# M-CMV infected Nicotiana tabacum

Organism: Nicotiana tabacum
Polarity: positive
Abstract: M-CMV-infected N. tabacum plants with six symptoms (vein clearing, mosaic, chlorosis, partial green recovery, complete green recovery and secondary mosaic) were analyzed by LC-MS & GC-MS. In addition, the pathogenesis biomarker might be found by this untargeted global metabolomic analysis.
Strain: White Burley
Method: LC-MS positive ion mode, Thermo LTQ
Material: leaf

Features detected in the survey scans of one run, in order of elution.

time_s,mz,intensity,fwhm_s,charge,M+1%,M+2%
367,807.8,2.4e5,3,1,42,-
367,395.3,1.1e7,3,1,24,4
367,811.2,5.9e6,2,1,48,13
367,804.0,1.2e6,3,-,-,-
367,417.4,5.9e5,3,1,25,5
367,809.7,3.0e5,4,-,-,-
367,411.8,2.7e5,2,1,21,4
367,714.4,2.6e5,2,1,38,-
367,826.3,1.6e5,2,1,74,-
368,804.9,2.7e6,3,-,-,-
369,965.9,1.4e5,3,1,54,-
370,612.4,9.6e4,6,1,62,-
370,967.9,9.1e4,5,-,-,-
370,609.8,2.8e5,5,-,-,-
370,608.5,2.8e5,4,-,-,-
370,701.6,1.4e5,10,-,-,-
371,615.7,1.0e5,5,1,37,-
372,610.5,8.1e5,6,1,38,-
372,700.6,3.1e5,9,-,-,-
373,634.5,9.9e4,4,1,50,24
374,931.8,5.5e5,2,1,47,12
374,926.5,2.7e5,2,1,60,17
374,160.9,8.2e4,11,-,-,-
374,800.5,7.2e4,6,1,58,28
375,742.5,7.1e4,3,1,48,19
375,773.8,2.3e5,5,1,44,15
376,780.7,8.5e4,3,1,44,-
376,699.8,8.3e4,10,-,-,-
377,768.4,4.9e5,4,1,41,14
379,96.8,1.0e6,13,-,-,-
379,199.0,8.0e4,18,-,-,-
380,96.1,2.4e5,4,-,-,-
380,205.2,6.6e4,27,-,-,-
382,198.1,7.5e4,34,-,-,-
382,181.9,9.6e4,9,-,-,-
384,95.6,1.2e5,6,-,-,-
384,195.8,2.4e5,20,1,20,-
384,84.0,1.1e5,30,-,-,-
386,96.1,1.9e5,4,-,-,-
395,95.7,7.2e4,3,-,-,-
